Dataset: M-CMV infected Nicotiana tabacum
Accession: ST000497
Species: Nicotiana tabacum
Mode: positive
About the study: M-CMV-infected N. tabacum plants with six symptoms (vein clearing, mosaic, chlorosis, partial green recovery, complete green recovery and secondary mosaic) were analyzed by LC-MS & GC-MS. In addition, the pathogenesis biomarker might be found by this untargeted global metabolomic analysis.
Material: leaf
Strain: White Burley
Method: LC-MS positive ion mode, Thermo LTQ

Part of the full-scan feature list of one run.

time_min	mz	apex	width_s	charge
4.62	377.3	3.6e4	4	-
4.62	803.4	2.7e4	2	-
4.62	268.2	2.6e4	5	-
4.62	254.2	2.5e4	4	-
4.62	370.4	2.2e4	2	-
4.62	881.5	1.6e4	2	-
4.62	98.9	1.5e4	71	-
4.62	850.5	1.4e4	2	-
4.62	866.8	1.4e4	6	-
4.62	240.2	1.4e4	3	-
4.62	509.2	1.1e4	2	-
4.62	439.0	4.4e4	1	-
4.62	440.0	4.4e4	2	-
4.62	267.5	3.7e4	2	-
4.62	371.3	2.9e4	4	-
4.62	134.1	2.9e4	2	-
4.62	438.4	2.2e4	3	-
4.62	883.3	1.9e4	4	-
4.62	429.4	1.7e4	3	-
4.62	698.3	1.2e4	2	-
4.63	230.3	3.3e4	2	-
4.63	777.5	1.3e4	3	-
4.63	238.2	1.2e4	3	-
4.64	967.3	2.0e4	2	-
4.64	386.3	1.2e4	2	-
4.64	518.4	1.1e4	9	-
4.64	495.3	5.4e4	2	1
4.64	473.3	3.6e4	2	-
4.64	395.3	3.4e4	2	-
4.64	373.3	3.3e4	2	-
4.64	394.3	3.2e4	2	-
4.64	387.4	2.1e4	2	-
4.64	519.5	1.8e4	3	-
4.64	396.3	1.8e4	2	-
4.64	487.5	1.5e4	3	-
4.64	344.2	1.5e4	3	-
4.64	465.3	1.0e4	2	-
4.65	391.2	4.7e4	3	1
4.65	388.2	4.5e4	3	-
4.65	327.3	2.4e4	3	-
4.65	326.3	2.3e4	2	-
4.65	325.4	1.9e4	3	-
4.65	328.3	1.6e4	2	-
4.65	220.1	1.6e4	7	-
4.65	636.2	1.6e4	4	-
4.65	658.6	1.1e4	5	-
4.66	352.4	2.0e4	3	-
4.66	580.2	1.0e4	2	-
4.66	501.7	3.6e4	2	-
4.66	256.1	2.4e4	3	-
4.66	697.6	2.3e4	2	1
4.66	261.3	1.5e4	3	-
4.66	329.4	1.4e4	5	-
4.66	257.2	1.4e4	4	-
4.67	269.3	5.3e4	2	-
4.67	337.3	5.1e4	2	-
4.67	520.3	3.6e4	5	1
4.67	300.4	2.3e4	4	-
4.67	338.3	2.2e4	2	-
4.67	270.3	1.7e4	4	-
4.67	442.2	1.7e4	6	-
4.67	793.8	1.6e4	4	-
4.67	563.5	1.5e4	4	-
4.67	284.4	1.5e4	3	-
4.68	330.2	6.0e4	2	-
4.68	313.4	4.4e4	2	-
4.68	831.5	3.2e4	2	1
4.68	426.3	3.0e4	3	-
4.68	791.3	2.9e4	2	1
4.68	431.5	1.8e4	3	-
4.68	427.4	1.6e4	2	-
4.68	335.4	1.4e4	3	-
4.68	298.3	1.3e4	18	-
4.68	515.5	1.2e4	2	-
4.68	224.2	1.2e4	7	-
4.69	809.3	5.3e4	2	1
4.69	527.6	4.4e4	4	-
4.69	469.2	3.5e4	3	1
4.69	468.2	1.1e4	3	-
4.69	539.4	1.1e4	16	-
4.69	471.5	4.4e4	2	1
4.69	363.4	3.1e4	2	1
4.69	835.6	2.0e4	4	-
4.69	467.3	1.4e4	7	-
4.69	436.3	1.1e4	4	-
4.69	107.0	1.1e4	8	-
4.71	390.4	2.4e4	4	-
4.71	407.4	1.8e4	2	1
4.71	402.2	1.8e4	2	-
4.71	191.2	1.5e4	7	-
4.71	403.2	1.4e4	2	-
4.71	881.8	1.3e4	6	-
4.71	174.1	1.3e4	6	-
4.71	540.3	1.0e4	8	-
4.71	385.4	1.0e4	4	-
4.71	388.4	1.0e4	11	-
4.72	295.2	2.8e4	3	-
4.72	235.1	2.4e4	3	-
4.72	389.4	2.2e4	3	-
4.72	392.3	1.5e4	17	-
